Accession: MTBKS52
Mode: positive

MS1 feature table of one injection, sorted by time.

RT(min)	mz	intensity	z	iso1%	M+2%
13.04	812.459	5.8e1	1	51	-
13.04	622.373	5.6e1	-	-	-
13.04	466.715	4.3e1	2	48	-
13.04	719.361	4.2e1	1	73	-
13.04	903.461	3.3e1	-	-	-
13.04	929.443	2.9e1	1	66	-
13.04	855.501	2.6e1	-	-	-
13.04	975.439	2.3e1	-	-	-
13.04	869.452	2.2e1	1	59	-
13.05	335.258	8.7e1	1	28	-
13.05	829.440	4.3e1	-	-	-
13.05	926.434	4.2e1	1	80	-
13.05	303.687	3.6e1	-	-	-
13.05	551.417	3.0e1	-	-	-
13.05	900.477	2.5e1	-	-	-
13.05	789.414	2.1e1	-	-	-
13.06	588.364	8.9e1	1	35	-
13.06	143.960	4.0e1	-	-	-
13.06	813.475	2.7e1	-	-	-
13.08	182.968	2.6e1	-	-	-
13.09	340.361	2.8e1	-	-	-
13.10	110.016	2.4e1	-	-	-
13.12	742.469	5.2e1	-	-	-
13.12	595.302	6.6e1	-	-	-
13.12	335.149	2.9e1	-	-	-
13.12	261.218	2.7e1	-	-	-
13.12	464.212	2.5e1	2	93	-
13.12	241.878	2.2e1	-	-	-
13.13	335.260	5.9e1	1	36	-
13.13	901.471	3.4e1	-	-	-
13.13	335.154	2.9e1	-	-	-
13.13	875.511	2.9e1	1	41	-
13.13	683.333	2.7e1	-	-	-
13.13	447.223	2.3e1	-	-	-
13.14	891.542	7.6e1	1	43	-
13.14	271.190	4.3e1	-	-	-
13.14	1307.770	2.7e1	-	-	-
13.14	902.966	2.3e1	-	-	-
13.15	335.253	5.5e1	-	-	-
13.15	279.201	4.5e1	-	-	-
13.15	184.983	3.7e1	-	-	-
13.17	141.980	3.5e1	-	-	-
13.18	261.222	4.1e1	-	-	-
13.19	264.239	2.3e1	-	-	-
13.20	113.967	2.1e1	-	-	-
13.22	493.165	6.4e1	-	-	-
13.23	245.227	2.6e1	-	-	-
13.23	113.014	3.0e1	-	-	-
13.23	591.099	2.8e1	-	-	-
13.24	488.161	2.8e1	-	-	-
13.24	158.965	2.1e1	-	-	-
13.25	418.240	6.9e1	-	-	-
13.25	139.989	6.8e1	-	-	-
13.25	140.994	3.3e1	-	-	-
13.25	891.469	3.0e1	-	-	-
13.25	173.021	2.3e1	-	-	-
13.25	269.172	2.1e1	-	-	-
13.27	418.247	6.2e1	-	-	-
13.27	419.258	2.8e1	-	-	-
13.27	110.018	2.5e1	-	-	-
13.28	264.242	2.3e1	-	-	-
13.28	488.173	2.3e1	-	-	-
13.29	141.958	2.2e1	-	-	-
13.31	140.996	3.2e1	-	-	-
13.31	489.156	2.3e1	-	-	-
13.32	515.312	2.9e1	-	-	-
13.35	184.986	4.8e1	-	-	-
13.35	158.963	3.2e1	-	-	-
13.35	918.505	2.8e1	-	-	-
13.35	545.381	2.3e1	-	-	-
13.36	143.960	3.9e1	-	-	-
13.38	335.259	2.7e1	-	-	-
13.38	749.436	2.6e1	-	-	-
13.39	466.269	6.6e1	-	-	-
13.39	491.174	4.9e1	-	-	-
13.41	779.458	3.7e1	-	-	-
13.42	779.446	4.1e1	-	-	-
13.42	186.981	2.8e1	-	-	-
13.42	182.967	2.4e1	-	-	-
13.45	336.324	7.4e1	-	-	-
13.45	578.199	4.0e1	-	-	-
13.45	115.964	2.7e1	-	-	-
13.45	270.597	2.6e1	-	-	-
13.46	491.268	5.4e1	-	-	-
13.46	947.526	2.7e1	-	-	-
13.48	313.266	4.9e1	-	-	-
13.48	918.510	4.2e1	-	-	-
13.48	524.364	3.0e1	-	-	-
13.48	991.539	2.8e1	-	-	-
13.48	685.123	2.5e1	-	-	-
13.49	467.267	2.2e1	-	-	-
13.50	304.973	3.6e1	-	-	-
13.50	745.409	2.8e1	-	-	-
13.50	578.189	3.7e1	-	-	-
13.51	580.204	2.1e1	-	-	-
13.52	973.436	2.7e1	-	-	-
13.52	691.439	2.1e1	-	-	-
13.53	967.537	6.2e1	-	-	-
13.53	464.206	4.3e1	2	38	-
13.53	639.125	2.9e1	-	-	-
13.53	141.985	2.8e1	-	-	-
13.53	1504.740	2.3e1	-	-	-
13.54	537.187	5.6e1	-	-	-
13.54	263.242	2.8e1	-	-	-
13.54	992.542	2.3e1	-	-	-
13.54	641.104	2.1e1	-	-	-
13.54	547.394	2.1e1	1	48	-
13.55	491.273	6.7e1	1	32	-
13.55	888.525	4.8e1	1	53	-
13.55	1019.443	3.2e1	-	-	-
13.55	705.344	3.1e1	-	-	-
13.55	673.426	2.2e1	-	-	-
13.56	1023.456	5.6e1	-	-	-
13.56	539.682	2.3e1	-	-	-
13.56	1018.465	2.2e1	-	-	-
13.56	711.200	6.7e1	-	-	-
13.56	304.976	5.9e1	-	-	-
13.56	633.408	3.2e1	-	-	-
13.56	538.187	2.9e1	-	-	-
13.56	992.560	2.8e1	-	-	-
13.56	617.423	2.4e1	-	-	-
13.57	139.987	5.8e1	-	-	-
13.57	947.512	5.6e1	-	-	-
13.57	473.263	5.2e1	-	-	-
13.57	509.285	4.8e1	-	-	-
13.57	536.188	4.5e1	-	-	-
13.57	1020.434	2.1e1	-	-	-
13.58	467.263	4.2e1	-	-	-
13.58	511.722	3.9e1	-	-	-
13.58	615.414	2.6e1	-	-	-
13.58	705.838	2.3e1	-	-	-
13.58	1025.447	2.1e1	-	-	-
13.59	313.263	6.0e1	-	-	-
13.59	271.093	5.8e1	2	25	-
13.59	991.548	3.9e1	-	-	-
13.59	745.410	3.0e1	-	-	-
13.59	1504.718	3.0e1	-	-	-
13.59	270.594	3.0e1	-	-	-
13.59	599.406	2.9e1	-	-	-
13.59	615.398	2.7e1	-	-	-
13.59	600.409	2.6e1	-	-	-
13.59	1122.388	2.4e1	-	-	-
13.59	617.405	2.3e1	-	-	-
13.61	711.210	6.5e1	-	-	-
13.61	536.180	4.3e1	-	-	-
13.61	713.202	3.3e1	-	-	-
13.61	947.526	5.7e1	1	62	-
13.61	304.971	5.6e1	-	-	-
13.61	512.219	4.0e1	1	35	-
13.61	579.189	3.0e1	-	-	-
13.61	1505.721	2.3e1	-	-	-
13.62	917.515	9.0e1	1	53	-
13.62	578.197	4.9e1	-	-	-
13.62	291.607	4.2e1	2	39	-
13.62	781.320	2.4e1	2	54	-
13.62	780.321	2.2e1	-	-	-
13.62	968.542	2.1e1	-	-	-
13.63	511.225	7.2e1	2	53	-
13.63	338.276	3.9e1	-	-	-
13.64	290.607	7.4e1	-	-	-
13.64	537.192	6.0e1	-	-	-
13.65	639.123	3.8e1	-	-	-
13.65	449.261	2.8e1	-	-	-
13.65	512.719	2.3e1	-	-	-
13.66	509.285	3.1e1	-	-	-
13.66	140.993	2.9e1	-	-	-
13.66	534.289	2.8e1	-	-	-
13.66	919.512	2.3e1	-	-	-
13.66	182.963	2.2e1	-	-	-
13.67	529.369	2.8e1	-	-	-
13.67	578.190	3.9e1	-	-	-
13.67	491.163	3.7e1	-	-	-
13.67	435.250	3.4e1	-	-	-
13.68	975.451	2.8e1	-	-	-
13.68	939.500	2.4e1	-	-	-
13.69	633.407	2.7e1	-	-	-
13.70	536.181	2.5e1	-	-	-
13.72	704.492	3.2e1	-	-	-
13.72	599.414	2.3e1	-	-	-
13.72	277.215	6.5e1	1	23	-
13.72	550.389	2.4e1	-	-	-
13.72	662.432	2.2e1	-	-	-
13.73	376.316	5.5e1	-	-	-
13.74	607.257	6.7e1	-	-	-
13.74	457.228	6.5e1	-	-	-
13.74	435.255	3.9e1	-	-	-
13.75	418.243	3.8e1	-	-	-
13.75	319.297	2.7e1	-	-	-
13.76	141.983	3.7e1	-	-	-
13.76	537.195	2.5e1	-	-	-
13.76	101.071	2.4e1	-	-	-
13.78	545.376	8.4e1	1	47	-
13.78	781.356	3.2e1	1	54	-
13.78	245.224	2.1e1	-	-	-
13.78	747.428	8.4e1	1	30	-
13.78	545.383	6.8e1	-	-	-
13.78	600.411	2.4e1	-	-	-
13.79	563.388	4.7e1	-	-	-
13.79	506.256	3.4e1	-	-	-
13.79	781.369	2.7e1	1	63	-
